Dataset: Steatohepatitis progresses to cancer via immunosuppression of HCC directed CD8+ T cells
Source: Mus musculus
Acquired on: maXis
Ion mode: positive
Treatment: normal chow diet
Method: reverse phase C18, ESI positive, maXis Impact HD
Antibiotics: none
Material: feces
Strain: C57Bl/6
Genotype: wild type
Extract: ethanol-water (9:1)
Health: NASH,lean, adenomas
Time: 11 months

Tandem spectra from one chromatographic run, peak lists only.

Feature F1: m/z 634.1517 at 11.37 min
167.0519 (5), 223.0563 (8), 224.0638 (9), 225.0634 (8), 227.0423 (6), 285.0052 (6), 293.1480 (8), 298.0798 (6), 299.0616 (10), 301.0600 (9), 302.0596 (10), 357.0688 (5), 358.0731 (16), 372.0995 (8), 373.0918 (16), 374.0968 (14), 431.1133 (6), 447.1179 (11), 474.7405 (6), 494.4926 (26), 631.5254 (5), 634.1491 (100)

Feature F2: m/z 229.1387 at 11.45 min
116.9487 (4), 143.9889 (9), 145.9510 (19), 185.9287 (8), 186.9758 (8), 229.1377 (100)

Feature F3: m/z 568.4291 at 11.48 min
119.0832 (18), 144.0942 (7), 145.0987 (9), 157.0992 (24), 159.1175 (12), 185.1307 (8), 187.1470 (8), 197.1306 (16), 209.1279 (10), 252.2630 (9), 264.2661 (52), 265.2711 (16), 282.2760 (19), 283.2075 (8), 292.2988 (8), 323.2315 (8), 338.2585 (16), 476.3620 (26), 548.5402 (33), 549.5387 (10), 566.5480 (24), 568.4248 (100)

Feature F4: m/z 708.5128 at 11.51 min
184.0700 (43), 313.2656 (5), 327.0780 (15), 383.1361 (22), 384.1407 (9), 439.1983 (36), 440.2110 (15), 495.2657 (52), 496.2709 (18), 497.2758 (9), 551.3256 (66), 552.3286 (18), 553.3292 (6), 607.3872 (69), 608.3842 (23), 663.4518 (57), 664.4549 (37), 665.4574 (12), 705.5886 (6), 706.4826 (6), 706.5412 (7), 708.5121 (100)

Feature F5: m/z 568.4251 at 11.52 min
93.0691 (9), 119.0848 (12), 145.1006 (22), 156.0930 (8), 169.0997 (10), 185.1298 (11), 197.1313 (10), 252.2662 (14), 253.2711 (9), 264.2667 (100), 265.2715 (19), 282.2763 (16), 283.2844 (10), 300.2848 (13), 310.3105 (13), 338.2612 (13), 430.3231 (12), 476.3603 (24), 548.5430 (43), 549.5377 (27), 566.5474 (30), 568.4313 (67)

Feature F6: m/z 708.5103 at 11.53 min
184.0710 (28), 185.0728 (4), 327.0742 (18), 328.0760 (8), 363.1698 (4), 383.1369 (21), 384.1432 (8), 439.2004 (39), 440.1998 (14), 495.2626 (96), 496.2640 (22), 497.2706 (4), 551.3272 (61), 552.3347 (25), 607.3893 (53), 608.3910 (25), 609.4050 (5), 663.4506 (79), 664.4568 (47), 665.4493 (10), 706.5429 (6), 708.5131 (100)

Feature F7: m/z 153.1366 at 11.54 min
126.0622 (7), 128.9850 (9), 135.0312 (7), 136.0502 (8), 153.1362 (100)

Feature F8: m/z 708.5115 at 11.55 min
137.1072 (3), 184.0702 (18), 327.0785 (12), 363.1781 (3), 383.1395 (9), 439.2021 (24), 440.2037 (7), 495.2643 (63), 496.2648 (11), 551.3284 (36), 552.3304 (13), 607.3900 (34), 608.1733 (3), 608.3906 (17), 609.3896 (6), 663.4534 (45), 664.4598 (20), 665.4668 (6), 705.5896 (5), 706.4844 (4), 706.5977 (7), 708.5101 (100)

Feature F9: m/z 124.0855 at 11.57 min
115.9621 (2), 124.0857 (100)

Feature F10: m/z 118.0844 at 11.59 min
76.9333 (11), 118.0842 (100)

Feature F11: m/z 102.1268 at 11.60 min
91.0018 (24), 102.1268 (100)

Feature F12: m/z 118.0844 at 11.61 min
76.9332 (3), 77.9359 (5), 94.9410 (5), 118.0836 (100)

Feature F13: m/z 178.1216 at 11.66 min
119.0533 (20), 121.0155 (10), 165.9430 (9), 171.9419 (18), 178.1201 (100)

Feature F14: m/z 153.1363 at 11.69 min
125.0702 (7), 135.9285 (17), 153.1387 (100)

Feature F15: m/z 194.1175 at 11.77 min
108.0080 (8), 135.9651 (13), 136.0746 (7), 136.1084 (11), 174.8990 (7), 176.9467 (6), 177.0868 (7), 194.1139 (100)

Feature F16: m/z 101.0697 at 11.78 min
89.0045 (4), 98.0046 (3), 101.0711 (100)

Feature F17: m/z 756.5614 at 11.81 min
124.9995 (7), 146.9794 (2), 184.0706 (87), 185.0728 (9), 235.1733 (2), 319.9897 (2), 503.3378 (2), 512.3322 (2), 753.4617 (2), 753.5353 (3), 753.5870 (3), 754.5384 (4), 756.5601 (100)

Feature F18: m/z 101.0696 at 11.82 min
89.0022 (7), 98.0051 (5), 101.0696 (100)

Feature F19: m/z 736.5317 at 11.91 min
115.0815 (2), 161.1357 (2), 184.0699 (19), 185.0671 (2), 201.0228 (2), 287.0641 (2), 321.2620 (2), 327.2185 (2), 353.1272 (3), 482.3200 (2), 524.3577 (3), 554.5153 (3), 572.5209 (2), 573.5194 (2), 580.4952 (2), 592.5729 (3), 594.9502 (2), 615.5229 (2), 733.5735 (3), 734.5692 (9), 734.9739 (2), 736.5320 (100)

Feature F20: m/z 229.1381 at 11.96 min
80.9493 (8), 120.0433 (8), 121.0629 (6), 130.0884 (8), 145.9497 (6), 162.9044 (9), 163.9624 (20), 184.8896 (7), 186.9785 (21), 189.1105 (20), 203.1328 (7), 211.0916 (7), 214.1590 (5), 229.1390 (100)

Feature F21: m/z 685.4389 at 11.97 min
79.0506 (7), 109.1017 (9), 175.1349 (8), 183.0385 (8), 184.0694 (13), 195.1487 (12), 233.1555 (8), 257.1576 (10), 326.1350 (10), 347.1007 (8), 361.2906 (8), 386.1876 (8), 413.0181 (12), 436.7665 (8), 495.2633 (8), 543.4871 (11), 571.3752 (10), 585.4124 (8), 666.3790 (8), 683.3650 (8), 683.4998 (11), 685.4379 (100)

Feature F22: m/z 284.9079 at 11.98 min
80.9450 (18), 115.9678 (13), 116.9716 (19), 123.1146 (14), 168.0432 (19), 192.8716 (17), 213.8903 (12), 216.9706 (12), 230.8887 (15), 231.8584 (25), 231.9027 (14), 233.8933 (20), 234.9160 (13), 243.8852 (38), 245.8782 (31), 256.8907 (14), 261.8901 (100), 263.8934 (21), 265.1846 (24), 279.8374 (21), 279.8991 (28), 280.9060 (31)

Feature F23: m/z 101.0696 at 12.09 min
89.0024 (10), 98.0027 (9), 101.0704 (100)

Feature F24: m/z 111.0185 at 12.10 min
78.9994 (10), 85.9938 (6), 88.0026 (43), 88.9969 (16), 97.0092 (100), 100.0134 (26), 106.0151 (26), 107.0095 (26), 109.0008 (11), 109.0744 (7)

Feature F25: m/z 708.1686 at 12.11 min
184.0682 (12), 223.0632 (18), 225.0393 (18), 225.0619 (14), 226.0431 (9), 285.0085 (15), 301.0560 (13), 356.0643 (13), 357.0576 (14), 358.0635 (13), 363.0264 (12), 371.1043 (9), 372.0944 (15), 373.0897 (11), 374.0983 (17), 447.1252 (13), 448.1143 (11), 663.4528 (10), 664.4702 (10), 706.1537 (19), 706.4857 (19), 708.1716 (100)

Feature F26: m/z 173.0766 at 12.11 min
104.9912 (9), 130.0485 (10), 133.9302 (11), 148.9371 (11), 169.9483 (10), 173.0757 (100)

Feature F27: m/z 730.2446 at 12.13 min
184.0717 (69), 218.1588 (9), 282.2782 (11), 285.0111 (15), 313.2638 (12), 337.2723 (16), 339.2882 (13), 340.2893 (10), 341.2947 (11), 343.1335 (9), 447.1018 (15), 465.4348 (9), 603.5029 (9), 661.8362 (12), 685.4354 (19), 686.4266 (17), 717.2762 (9), 726.5511 (9), 727.4731 (100), 727.9734 (75), 728.4878 (52), 730.2542 (66)

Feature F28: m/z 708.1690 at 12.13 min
223.0613 (11), 225.0407 (11), 226.0452 (5), 227.0405 (5), 267.9942 (5), 299.0625 (10), 301.0634 (13), 313.2677 (5), 356.0736 (9), 357.0591 (5), 358.0671 (6), 359.0690 (5), 361.0165 (5), 372.1019 (6), 373.0957 (9), 447.1184 (7), 448.1135 (5), 495.2697 (4), 705.4694 (7), 706.1487 (14), 706.4902 (10), 708.1683 (100)

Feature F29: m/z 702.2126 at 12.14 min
167.0515 (24), 184.0722 (26), 207.0318 (32), 223.0628 (65), 225.0404 (31), 281.0492 (42), 285.0092 (56), 297.0769 (39), 299.0603 (73), 300.0639 (29), 355.0690 (92), 356.0757 (22), 359.0281 (37), 360.0263 (26), 371.0961 (100), 372.1018 (35), 429.0916 (36), 430.0814 (22), 445.1179 (50), 446.1189 (24), 447.1170 (29), 559.4800 (24)

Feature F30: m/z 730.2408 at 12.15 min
184.0727 (49), 195.0089 (6), 264.2681 (8), 284.8235 (7), 290.8484 (9), 313.2742 (13), 337.2789 (11), 338.2718 (8), 390.3416 (7), 392.2899 (6), 427.2365 (6), 667.1837 (6), 685.4384 (17), 686.4454 (22), 727.0035 (7), 727.3979 (13), 727.4686 (100), 727.5764 (10), 727.9702 (73), 728.0643 (14), 728.4745 (39), 730.2503 (21)

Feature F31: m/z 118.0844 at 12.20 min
77.9228 (9), 99.0764 (7), 118.0857 (100)

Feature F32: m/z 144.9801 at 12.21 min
85.0401 (4), 103.9427 (6), 117.9796 (5), 118.9744 (4), 121.9645 (100), 123.9647 (12), 131.9609 (14), 133.9588 (3), 144.9796 (89)

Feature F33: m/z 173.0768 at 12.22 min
130.0576 (17), 131.0651 (13), 137.9410 (7), 169.9506 (5), 173.0770 (100)

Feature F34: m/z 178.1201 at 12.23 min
119.0494 (17), 131.0015 (6), 135.9254 (15), 137.1039 (6), 149.0757 (8), 153.9393 (21), 162.0734 (9), 178.1209 (100)

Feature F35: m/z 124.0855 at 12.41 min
83.0575 (1), 107.0549 (1), 115.9639 (1), 116.9708 (1), 118.0123 (1), 124.0849 (100)

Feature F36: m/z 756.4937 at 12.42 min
87.0428 (4), 105.0705 (3), 166.1266 (3), 184.0707 (43), 197.0907 (3), 200.1210 (6), 262.2009 (4), 339.2891 (3), 351.2361 (3), 363.9077 (4), 455.3047 (3), 485.3229 (4), 620.4152 (4), 694.5186 (8), 696.5120 (4), 733.4886 (4), 753.4901 (6), 753.5999 (10), 754.0156 (26), 754.5220 (11), 754.5728 (6), 756.4926 (100)

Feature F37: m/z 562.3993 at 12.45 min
153.9795 (10), 251.0460 (44), 251.2402 (9), 252.0468 (11), 282.2868 (11), 307.1059 (25), 308.1054 (16), 308.2905 (9), 341.1481 (8), 363.1689 (100), 364.1712 (38), 419.2337 (35), 420.2416 (15), 475.2926 (33), 476.2933 (15), 517.3442 (28), 548.4006 (11), 559.3679 (9), 559.4162 (8), 559.5193 (28), 560.5266 (14), 562.4045 (39)

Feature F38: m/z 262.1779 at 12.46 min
115.9640 (8), 178.0940 (5), 179.1003 (7), 186.0458 (7), 190.0776 (6), 220.8835 (10), 221.8642 (3), 238.8757 (10), 243.8790 (5), 244.1057 (10), 245.1469 (6), 246.1459 (6), 251.9124 (8), 262.1762 (100)

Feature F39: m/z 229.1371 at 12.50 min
90.9741 (14), 119.9806 (7), 120.9737 (7), 130.0818 (7), 142.9905 (4), 145.9562 (7), 147.1187 (5), 163.0014 (5), 163.9644 (27), 172.0799 (5), 177.0506 (4), 184.8917 (9), 186.9811 (5), 190.8969 (7), 190.9749 (5), 197.0579 (6), 211.1244 (7), 229.1388 (100)

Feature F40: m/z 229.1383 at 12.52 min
142.9285 (5), 154.0582 (6), 163.9656 (16), 184.8905 (21), 186.9842 (8), 199.0912 (5), 229.1404 (100)

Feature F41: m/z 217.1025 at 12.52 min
74.9373 (7), 133.9280 (21), 135.0646 (7), 138.1004 (8), 151.9403 (10), 153.9305 (8), 157.0267 (7), 174.9341 (7), 174.9505 (9), 192.9641 (17), 200.1019 (7), 200.1341 (5), 205.0523 (6), 217.1009 (100)

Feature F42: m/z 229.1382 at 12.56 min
90.9726 (11), 118.9491 (6), 123.0806 (6), 130.0840 (7), 137.0856 (7), 141.9796 (4), 149.0876 (9), 152.9554 (5), 162.9943 (5), 164.9674 (8), 171.0879 (3), 182.8969 (5), 186.9763 (14), 187.9904 (6), 189.1058 (10), 211.1300 (14), 229.1380 (100)

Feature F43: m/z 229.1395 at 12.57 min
116.9438 (5), 129.9450 (7), 138.9626 (8), 148.0840 (5), 183.1011 (9), 184.1045 (6), 184.8855 (16), 186.9810 (7), 190.1223 (11), 190.8958 (7), 204.9836 (8), 211.1180 (5), 229.1374 (100)

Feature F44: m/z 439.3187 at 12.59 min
80.9491 (5), 102.0707 (6), 142.0214 (4), 173.0201 (24), 176.0654 (4), 184.0719 (4), 190.8974 (5), 197.0583 (5), 198.9919 (4), 209.0732 (8), 221.1121 (5), 223.0787 (5), 296.1272 (6), 317.8226 (6), 320.8691 (5), 322.8576 (3), 338.3071 (4), 365.0346 (5), 377.0910 (4), 424.3557 (3), 436.4430 (4), 439.3167 (100)

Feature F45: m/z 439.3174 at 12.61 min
133.0854 (9), 133.1046 (11), 158.9637 (5), 163.0110 (4), 168.9748 (5), 170.0304 (5), 172.9145 (5), 173.0188 (55), 174.0221 (17), 190.8965 (5), 208.9413 (5), 210.8020 (7), 264.9430 (9), 309.0142 (6), 322.7874 (5), 334.3915 (11), 363.2780 (6), 366.1566 (5), 380.7231 (6), 403.2431 (5), 421.3724 (7), 439.3154 (100)

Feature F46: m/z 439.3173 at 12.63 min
80.9491 (7), 90.9731 (8), 107.9673 (8), 153.1391 (7), 154.9530 (8), 161.1285 (8), 163.0704 (11), 173.0190 (79), 192.0300 (10), 208.1089 (7), 228.8751 (7), 266.2865 (7), 274.9657 (11), 280.2323 (8), 282.8114 (9), 288.2327 (9), 326.3107 (11), 436.5324 (7), 437.1793 (7), 437.2434 (7), 437.3548 (8), 439.3198 (100)

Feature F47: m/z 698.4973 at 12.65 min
119.0832 (69), 120.0886 (10), 151.1242 (9), 201.0361 (9), 230.0784 (9), 240.9693 (9), 267.1803 (11), 269.1183 (9), 272.1009 (10), 286.8618 (9), 359.0322 (10), 385.2981 (10), 494.3428 (10), 496.3246 (15), 561.4910 (36), 562.4888 (22), 653.4449 (33), 694.9462 (10), 695.2492 (11), 695.6636 (9), 696.9839 (20), 698.4952 (100)

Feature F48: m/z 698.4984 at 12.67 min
101.0956 (13), 119.0831 (41), 175.1355 (20), 198.0465 (13), 223.0672 (15), 299.2563 (15), 305.8618 (17), 345.7243 (14), 363.2905 (13), 422.2605 (12), 438.2819 (15), 459.2948 (13), 527.4008 (13), 561.4877 (31), 562.4870 (17), 628.2910 (13), 653.4504 (31), 654.4813 (15), 661.6749 (12), 695.0323 (13), 695.4952 (20), 698.4993 (100)

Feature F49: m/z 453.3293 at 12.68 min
123.0390 (7), 125.0030 (8), 171.1367 (8), 172.9910 (4), 184.8870 (6), 187.0288 (14), 216.9185 (13), 237.1066 (10), 247.2383 (6), 260.9659 (6), 283.2874 (8), 353.1270 (5), 366.0923 (6), 394.2698 (7), 406.7805 (5), 407.2119 (7), 414.2140 (7), 451.1956 (5), 451.3152 (4), 451.3606 (5), 451.7780 (10), 453.3348 (100)

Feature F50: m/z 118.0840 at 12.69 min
94.9436 (13), 101.0579 (9), 118.0844 (100)

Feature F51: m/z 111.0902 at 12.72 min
78.9984 (29), 79.9964 (24), 88.0033 (100), 88.1089 (18), 90.9986 (25), 97.0093 (99), 97.9934 (28), 98.0076 (43), 100.0143 (18), 106.0161 (45), 107.0149 (19), 109.0185 (94), 111.0866 (36)

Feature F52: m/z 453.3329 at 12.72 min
97.0619 (9), 103.9643 (8), 115.9669 (8), 124.0858 (8), 137.0531 (8), 166.0579 (10), 187.0067 (8), 187.0334 (31), 208.9517 (8), 296.0567 (11), 301.1875 (8), 311.1444 (8), 311.2956 (9), 316.8434 (8), 339.8725 (8), 342.7616 (9), 414.2641 (8), 437.2971 (8), 450.3656 (10), 451.1943 (11), 451.2917 (8), 453.3296 (100)

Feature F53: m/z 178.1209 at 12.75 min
132.0836 (13), 133.9795 (8), 135.0533 (7), 135.0914 (5), 135.9159 (9), 178.1201 (100)

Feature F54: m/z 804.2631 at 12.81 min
87.0394 (23), 117.0932 (12), 176.9945 (15), 184.0743 (13), 190.1728 (12), 200.1229 (16), 207.0276 (15), 355.1610 (15), 356.0674 (13), 437.2827 (19), 462.2751 (13), 468.0996 (15), 543.1097 (15), 599.4066 (13), 606.8508 (12), 671.9221 (13), 800.2493 (13), 800.5578 (12), 800.6871 (15), 801.1564 (21), 802.5715 (13), 804.2665 (100)

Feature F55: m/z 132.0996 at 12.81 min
78.9966 (11), 86.0969 (60), 92.9484 (5), 97.0093 (22), 109.0192 (21), 111.0169 (24), 119.9634 (12), 120.0243 (12), 121.9654 (12), 132.0997 (100)

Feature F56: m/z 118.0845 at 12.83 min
117.9590 (22), 117.9796 (11), 118.0853 (100), 118.1150 (5)

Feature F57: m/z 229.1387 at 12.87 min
90.9768 (6), 119.9748 (10), 129.9712 (7), 145.9520 (14), 161.1023 (11), 184.8424 (8), 184.8868 (8), 189.1149 (9), 190.0949 (6), 204.9461 (9), 211.1240 (7), 229.1369 (100)

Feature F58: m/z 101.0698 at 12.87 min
77.0434 (3), 101.0696 (100)

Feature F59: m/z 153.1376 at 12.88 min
110.0702 (7), 110.0980 (6), 125.0807 (8), 126.0632 (6), 153.1355 (100)

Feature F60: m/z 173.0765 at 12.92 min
133.9260 (8), 173.0764 (100)

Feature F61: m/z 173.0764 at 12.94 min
126.0970 (12), 130.0577 (23), 133.9154 (10), 151.9454 (10), 169.9527 (8), 173.0773 (100)

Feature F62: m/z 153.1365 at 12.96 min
109.9680 (9), 125.1070 (9), 135.9091 (7), 153.1357 (100)

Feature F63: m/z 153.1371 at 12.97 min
136.0862 (4), 153.1362 (100)
